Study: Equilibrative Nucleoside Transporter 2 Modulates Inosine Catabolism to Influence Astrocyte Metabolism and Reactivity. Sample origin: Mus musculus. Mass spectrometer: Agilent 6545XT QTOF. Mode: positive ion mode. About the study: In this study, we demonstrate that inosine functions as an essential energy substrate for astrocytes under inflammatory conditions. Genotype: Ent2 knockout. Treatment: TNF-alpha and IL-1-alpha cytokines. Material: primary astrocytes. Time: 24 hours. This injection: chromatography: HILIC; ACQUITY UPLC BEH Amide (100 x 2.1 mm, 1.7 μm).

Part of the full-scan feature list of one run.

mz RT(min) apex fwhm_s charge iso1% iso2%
112.051 5.22 9.0e2 4 - - -
446.134 5.22 4.3e2 9 - - -
429.239 5.22 4.0e2 28 - - -
511.095 5.23 1.4e3 3 - - -
248.034 5.23 3.5e2 2 - - -
700.148 5.24 1.2e3 2 - - -
184.073 5.24 8.5e2 4 - - -
490.224 5.24 8.0e2 3 - - -
154.059 5.24 4.7e2 2 - - -
148.060 5.24 4.4e2 2 - - -
451.239 5.24 4.2e2 2 - - -
115.050 5.24 3.6e2 3 - - -
194.033 5.25 1.3e3 3 - - -
672.067 5.25 1.1e3 2 - - -
656.094 5.25 8.9e2 2 - - -
98.000 5.25 7.3e2 2 - - -
87.055 5.25 6.6e2 2 - - -
694.049 5.25 5.2e2 2 - - -
115.075 5.25 4.9e2 13 - - -
234.025 5.26 1.4e3 3 - - -
253.969 5.26 3.7e2 2 - - -
483.015 5.26 2.5e2 2 - - -
564.081 5.27 1.3e3 2 - - -
548.107 5.27 6.1e2 2 - - -
269.944 5.27 3.9e2 3 - - -
212.851 5.27 4.1e2 5 - - -
463.316 5.27 3.6e2 11 - - -
79.054 5.27 3.4e2 2 - - -
375.098 5.28 9.1e2 11 - - -
156.149 5.28 7.9e2 31 - - -
196.877 5.28 5.1e2 5 - - -
59.060 5.28 4.9e2 15 - - -
227.186 5.28 3.6e2 7 - - -
402.096 5.28 3.0e2 7 - - -
81.070 5.29 5.0e2 57 - - -
109.064 5.29 4.0e2 12 - - -
111.044 5.29 3.0e2 5 - - -
144.926 5.30 4.5e2 5 - - -
101.060 5.30 3.6e2 12 - - -
108.080 5.30 3.1e2 7 - - -
251.160 5.31 3.8e2 7 - - -
153.091 5.31 3.5e2 7 - - -
165.054 5.31 2.9e2 2 - - -
346.041 5.32 6.1e2 3 - - -
102.055 5.32 4.5e2 8 - - -
130.159 5.32 3.5e2 10 - - -
58.065 5.32 1.1e3 8 - - -
362.014 5.32 7.1e2 3 - - -
405.008 5.32 6.6e2 4 - - -
264.089 5.32 4.8e2 3 - - -
462.920 5.32 4.1e2 2 - - -
298.096 5.33 1.5e3 6 - - -
90.110 5.33 3.8e2 7 - - -
225.206 5.33 3.5e2 5 - - -
125.071 5.33 3.0e2 7 - - -
75.091 5.33 2.8e2 4 - - -
128.070 5.33 2.6e2 5 - - -
408.991 5.34 1.3e3 4 - - -
697.099 5.34 8.1e2 3 - - -
735.055 5.34 6.2e2 2 - - -
110.035 5.34 4.7e2 3 - - -
91.055 5.34 4.2e2 20 - - -
113.060 5.34 4.0e2 28 - - -
424.964 5.35 1.1e3 4 - - -
446.946 5.35 6.9e2 4 - - -
122.081 5.35 5.1e2 22 - - -
104.071 5.35 4.1e2 6 - - -
121.101 5.36 4.6e2 49 - - -
393.017 5.36 4.5e2 3 - - -
430.972 5.36 3.5e2 3 - - -
139.075 5.36 3.0e2 5 - - -
176.875 5.37 1.2e3 3 - - -
86.060 5.37 6.2e2 8 - - -
437.302 5.37 3.2e2 8 - - -
109.076 5.38 3.0e2 8 - - -
196.877 5.39 6.0e2 2 - - -
225.131 5.39 5.1e2 73 - - -
116.070 5.39 3.5e2 2 - - -
79.054 5.39 3.3e2 3 - - -
124.086 5.39 2.8e2 8 - - -
258.110 5.40 1.5e3 2 - - -
201.102 5.40 5.5e2 37 - - -
103.955 5.40 4.2e2 16 - - -
100.076 5.40 3.4e2 4 - - -
223.976 5.41 8.9e2 19 - - -
294.854 5.41 7.6e2 2 - - -
156.042 5.41 6.7e2 2 - - -
111.080 5.41 5.7e2 38 - - -
310.828 5.41 4.2e2 2 - - -
129.102 5.41 2.7e2 6 - - -
251.982 5.41 2.7e2 3 - - -
174.896 5.41 1.3e3 8 - - -
142.947 5.41 3.9e2 7 - - -
158.921 5.42 7.5e2 8 - - -
250.986 5.42 3.0e2 2 - - -
356.075 5.43 1.4e3 2 - - -
252.053 5.44 5.8e2 2 - - -
280.963 5.44 5.2e2 7 - - -
416.859 5.45 5.4e2 5 - - -
454.814 5.45 4.2e2 5 - - -
136.939 5.45 2.7e2 2 - - -
131.033 5.46 3.2e2 3 - - -
512.039 5.47 4.5e2 2 - - -
590.240 5.48 1.4e3 4 1 28 -
450.017 5.48 1.0e3 4 - - -
348.070 5.48 8.3e2 3 - - -
324.059 5.51 5.3e2 4 - - -
251.981 5.51 3.5e2 11 - - -
250.987 5.51 2.5e2 3 - - -
148.060 5.56 3.7e2 3 - - -
321.000 5.56 8.6e2 4 - - -
424.063 5.56 7.1e2 3 - - -
277.102 5.56 5.6e2 2 - - -
446.044 5.56 3.8e2 2 - - -
565.081 5.56 3.4e2 2 - - -
462.019 5.56 3.3e2 2 - - -
305.027 5.57 1.3e3 4 - - -
84.045 5.57 1.1e3 10 - - -
532.185 5.57 5.6e2 2 - - -
211.038 5.58 1.2e3 2 - - -
130.050 5.58 1.0e3 4 - - -
265.048 5.58 7.1e2 2 - - -
120.966 5.58 6.4e2 13 - - -
193.028 5.58 5.4e2 2 - - -
378.036 5.58 4.5e2 2 - - -
342.981 5.58 4.4e2 4 - - -
182.081 5.58 4.1e2 9 - - -
139.075 5.58 2.9e2 7 - - -
201.963 5.59 9.5e2 8 - - -
322.070 5.59 7.9e2 2 - - -
111.080 5.59 5.1e2 16 - - -
137.096 5.59 3.3e2 12 - - -
99.044 5.60 5.4e2 46 - - -
217.938 5.61 7.3e2 8 - - -
110.071 5.61 6.3e2 12 - - -
152.057 5.61 4.6e2 2 - - -
299.941 5.61 3.2e2 3 - - -
185.990 5.61 4.6e2 7 - - -
82.914 5.61 4.1e2 15 - - -
109.065 5.61 4.0e2 8 - - -
201.102 5.62 5.1e2 10 - - -
113.060 5.63 5.3e2 14 - - -
149.023 5.64 8.3e2 19 - - -
127.075 5.64 4.3e2 12 - - -
125.071 5.64 3.5e2 3 - - -
121.064 5.64 3.4e2 5 - - -
167.107 5.65 4.6e2 12 - - -
91.054 5.65 4.3e2 15 - - -
153.091 5.65 3.4e2 7 - - -
136.931 5.65 3.2e2 5 - - -
766.121 5.66 8.5e2 2 - - -
750.147 5.66 5.9e2 2 - - -
115.076 5.66 5.8e2 8 - - -
346.126 5.66 5.5e2 3 - - -
109.101 5.66 5.0e2 12 - - -
294.854 5.66 4.6e2 5 - - -
399.346 5.66 4.6e2 29 - - -
278.879 5.66 3.0e2 4 - - -
291.129 5.66 1.1e3 3 - - -
116.107 5.66 5.8e2 12 - - -
81.070 5.66 5.4e2 15 - - -
78.984 5.66 4.3e2 14 - - -
169.085 5.66 4.1e2 39 - - -
101.060 5.66 4.0e2 15 - - -
165.054 5.66 3.7e2 13 - - -
122.081 5.66 3.6e2 3 - - -
55.054 5.66 3.2e2 3 - - -
111.044 5.66 2.9e2 3 - - -
128.070 5.66 2.5e2 2 - - -
427.094 5.67 8.4e2 2 - - -
95.086 5.67 6.7e2 16 - - -
104.071 5.67 4.0e2 4 - - -
202.179 5.67 3.6e2 10 - - -
138.066 5.68 4.7e2 11 - - -
123.055 5.68 3.6e2 12 - - -
405.007 5.69 9.8e2 3 - - -
748.294 5.69 5.4e2 2 - - -
86.060 5.69 4.9e2 9 - - -
196.877 5.69 3.5e2 4 - - -
427.376 5.69 3.0e2 6 - - -
97.028 5.70 6.0e2 3 - - -
366.053 5.71 7.8e2 6 - - -
59.060 5.71 4.1e2 9 - - -
198.196 5.71 3.4e2 4 - - -
342.016 5.71 8.9e2 7 - - -
202.976 5.73 1.6e3 12 - - -
341.987 5.73 9.5e2 9 - - -
357.961 5.73 6.5e2 8 - - -
326.013 5.74 4.7e2 9 - - -
451.141 5.75 1.1e3 5 - - -
525.053 5.75 5.1e2 3 - - -
102.091 5.75 4.8e2 8 - - -
487.097 5.75 4.5e2 4 - - -
550.204 5.76 9.5e2 3 - - -
56.049 5.76 9.2e2 5 - - -
469.152 5.76 7.2e2 4 - - -
162.955 5.76 5.4e2 7 - - -
604.256 5.77 8.9e2 4 - - -
207.059 5.77 6.8e2 7 - - -
304.096 5.79 8.1e2 11 - - -
158.950 5.79 4.5e2 9 - - -
140.126 5.81 3.8e2 6 - - -
244.039 5.81 6.4e2 9 - - -
70.065 5.81 3.4e2 3 - - -
340.027 5.82 1.4e3 11 - - -
112.112 5.83 4.2e2 3 - - -
212.851 5.83 3.7e2 3 - - -
174.896 5.83 3.6e2 3 - - -
146.165 5.83 3.4e2 3 - - -
103.086 5.83 3.1e2 2 - - -
196.877 5.84 5.5e2 4 - - -
59.060 5.84 5.2e2 5 - - -
153.138 5.84 4.2e2 5 - - -
116.071 5.85 3.8e2 3 - - -
743.084 5.86 1.0e3 5 3 102 -
201.102 5.86 3.8e2 4 - - -
405.008 5.86 8.3e2 2 - - -
104.071 5.86 3.5e2 2 - - -
109.064 5.87 4.0e2 5 - - -
322.076 5.89 7.2e2 2 - - -
344.057 5.89 4.1e2 2 - - -
304.065 5.89 4.0e2 2 - - -
691.066 5.89 3.9e2 2 - - -
360.032 5.90 8.2e2 3 - - -
1052.948 5.90 3.9e2 4 - - -
112.051 5.90 3.5e2 4 - - -
1036.973 5.91 4.3e2 5 - - -
130.050 5.91 3.8e2 9 - - -
1014.994 5.91 1.2e3 5 1 31 -
627.946 5.91 3.5e2 3 - - -
137.096 5.93 2.9e2 8 - - -
567.938 5.95 1.2e3 9 - - -
583.912 5.95 5.8e2 9 - - -
82.998 5.95 5.4e2 15 - - -
109.101 5.95 4.4e2 21 - - -
100.075 5.96 3.4e2 27 - - -
121.064 5.96 3.0e2 4 - - -
152.070 5.96 2.6e2 4 - - -
551.963 5.96 5.1e2 9 - - -
109.051 5.97 5.3e2 10 - - -
128.070 5.97 3.5e2 16 - - -
169.085 5.99 4.8e2 193 - - -
127.075 5.99 3.3e2 8 - - -
605.893 5.99 3.1e2 4 - - -
123.116 5.99 2.8e2 5 - - -
103.086 6.01 3.7e2 11 - - -
139.051 6.02 3.8e2 10 - - -
137.097 6.02 3.2e2 18 - - -
487.291 6.02 2.9e2 3 - - -
466.012 6.03 4.8e2 4 - - -
125.071 6.03 3.4e2 5 - - -
141.090 6.03 2.7e2 7 - - -
152.057 6.04 9.1e2 4 - - -
109.076 6.04 4.3e2 11 - - -
503.967 6.04 3.1e2 3 - - -
444.030 6.05 1.6e3 4 - - -
481.985 6.05 4.6e2 5 - - -
130.159 6.05 2.9e2 6 - - -
735.114 6.06 1.3e3 3 - - -
734.863 6.06 1.1e3 3 2 70 -
734.612 6.06 7.5e2 3 - - -
979.147 6.06 7.6e2 3 3 119 -
91.054 6.06 3.9e2 55 - - -
138.066 6.07 5.2e2 20 - - -
113.060 6.07 5.0e2 34 - - -
121.064 6.07 3.9e2 5 - - -
174.896 6.07 3.8e2 7 - - -
128.126 6.07 3.1e2 4 - - -
223.976 6.08 6.0e2 13 - - -
108.080 6.08 3.9e2 11 - - -
110.071 6.09 8.5e2 11 - - -
79.054 6.09 3.3e2 8 - - -
98.059 6.10 6.3e2 4 - - -
196.877 6.10 5.1e2 8 - - -
210.196 6.10 4.1e2 89 - - -
146.165 6.11 1.3e3 5 - - -
160.901 6.11 4.5e2 6 - - -
212.851 6.11 3.3e2 3 - - -
88.076 6.11 3.3e2 4 - - -
165.054 6.11 3.3e2 11 - - -
115.087 6.11 4.9e2 4 - - -
180.904 6.11 4.3e2 8 - - -
131.129 6.11 4.2e2 3 - - -
71.049 6.11 2.6e2 3 - - -
114.103 6.12 8.1e2 4 - - -
104.071 6.12 5.4e2 13 - - -
133.098 6.12 4.0e2 5 - - -
139.075 6.12 3.9e2 3 - - -
73.085 6.12 3.7e2 7 - - -
463.316 6.12 2.9e2 6 - - -
556.136 6.13 8.3e2 2 - - -
112.087 6.13 5.9e2 5 - - -
59.060 6.14 4.6e2 13 - - -
127.075 6.14 4.4e2 6 - - -
84.045 6.15 9.0e2 24 - - -
810.134 6.15 4.5e2 2 - - -
482.270 6.16 1.3e3 8 1 25 -
87.100 6.16 4.5e2 9 - - -
506.954 6.16 8.4e2 7 - - -
522.929 6.16 7.8e2 7 - - -
307.083 6.16 5.8e2 6 - - -
182.081 6.16 5.7e2 28 - - -
935.968 6.16 5.5e2 3 2 121 -
97.028 6.16 4.0e2 4 - - -
744.080 6.17 1.1e3 4 - - -
1097.122 6.17 6.2e2 4 - - -
624.315 6.17 3.6e2 3 3 112 -
107.086 6.17 3.0e2 14 - - -
128.070 6.18 5.0e2 11 - - -
123.055 6.18 3.5e2 5 - - -
484.115 6.19 6.6e2 6 - - -
669.076 6.19 4.7e2 4 - - -
550.125 6.19 3.1e2 3 - - -
673.095 6.21 6.5e2 8 - - -
130.050 6.21 5.8e2 8 - - -
115.076 6.21 5.0e2 104 - - -
657.121 6.21 3.6e2 7 - - -
206.055 6.21 2.6e2 2 - - -
375.097 6.22 6.3e2 7 - - -
144.113 6.22 5.9e2 8 - - -
121.064 6.22 3.1e2 7 - - -
115.086 6.22 2.9e2 4 - - -
689.067 6.22 2.8e2 3 - - -
109.064 6.23 4.4e2 15 - - -
127.075 6.23 4.2e2 38 - - -
98.060 6.23 4.0e2 7 - - -
139.075 6.23 3.5e2 13 - - -
79.054 6.23 3.1e2 4 - - -
141.091 6.23 2.6e2 5 - - -
121.101 6.24 4.5e2 39 - - -
90.110 6.25 3.0e2 9 - - -
429.240 6.25 2.9e2 16 - - -
103.955 6.26 1.1e3 17 - - -
109.101 6.26 4.0e2 22 - - -
359.122 6.26 3.0e2 5 - - -
108.080 6.26 3.8e2 19 - - -
263.134 6.27 3.9e2 5 - - -
122.096 6.28 2.9e2 4 - - -
105.954 6.29 4.7e2 18 - - -
123.055 6.29 3.3e2 14 - - -
130.141 6.30 4.4e2 7 - - -
140.126 6.31 5.4e2 92 - - -
196.877 6.31 4.7e2 46 - - -
176.875 6.31 3.0e2 4 - - -
90.935 6.31 5.6e2 13 - - -
203.222 6.31 4.2e2 4 - - -
183.102 6.32 2.7e2 2 - - -
124.086 6.34 2.8e2 4 - - -
505.971 6.36 9.7e2 5 - - -
521.945 6.36 9.5e2 4 - - -
165.054 6.36 3.6e2 14 - - -
527.952 6.36 3.1e2 3 - - -
543.927 6.36 4.8e2 5 - - -
629.243 6.37 5.2e2 4 - - -
129.102 6.37 2.5e2 2 - - -
96.080 6.38 1.0e3 100 - - -
95.024 6.38 7.2e2 7 - - -
121.064 6.38 3.8e2 6 - - -
137.097 6.38 3.1e2 7 - - -
79.054 6.38 3.0e2 6 - - -
107.086 6.40 3.2e2 5 - - -
301.152 6.41 1.2e3 6 - - -
130.142 6.42 4.7e2 4 - - -
184.179 6.43 2.5e2 4 - - -
203.222 6.44 5.7e2 4 - - -
56.049 6.45 4.9e2 7 - - -
112.076 6.46 4.3e2 10 - - -
147.113 6.46 1.4e3 7 - - -
85.065 6.48 4.4e2 12 - - -
567.958 6.48 3.7e2 5 - - -
153.091 6.48 3.6e2 8 - - -
107.086 6.48 2.8e2 7 - - -
67.055 6.48 2.7e2 4 - - -
98.975 6.49 1.5e3 83 - - -
545.977 6.49 1.4e3 6 - - -
561.951 6.49 9.6e2 7 - - -
93.070 6.49 6.9e2 82 - - -
583.932 6.49 5.2e2 7 - - -
262.050 6.49 4.1e2 4 - - -
82.998 6.49 3.8e2 7 - - -
413.212 6.50 7.9e2 6 - - -
246.155 6.51 1.5e3 6 - - -
154.085 6.51 2.7e2 6 - - -
182.079 6.51 5.5e2 13 - - -
137.097 6.51 2.8e2 3 - - -
113.046 6.53 6.2e2 19 - - -
144.138 6.54 4.1e2 9 - - -
90.935 6.54 3.7e2 12 - - -
140.056 6.56 5.8e2 13 - - -
101.060 6.56 5.2e2 205 - - -
113.060 6.56 4.8e2 79 - - -
103.086 6.58 5.3e2 80 - - -
132.076 6.58 5.1e2 99 - - -
320.218 6.61 6.8e2 13 - - -
137.097 6.62 3.1e2 5 - - -
180.904 6.63 4.1e2 51 - - -
111.080 6.64 4.8e2 17 - - -
139.075 6.65 4.2e2 13 - - -
240.170 6.65 5.3e2 6 - - -
234.128 6.65 4.0e2 2 - - -
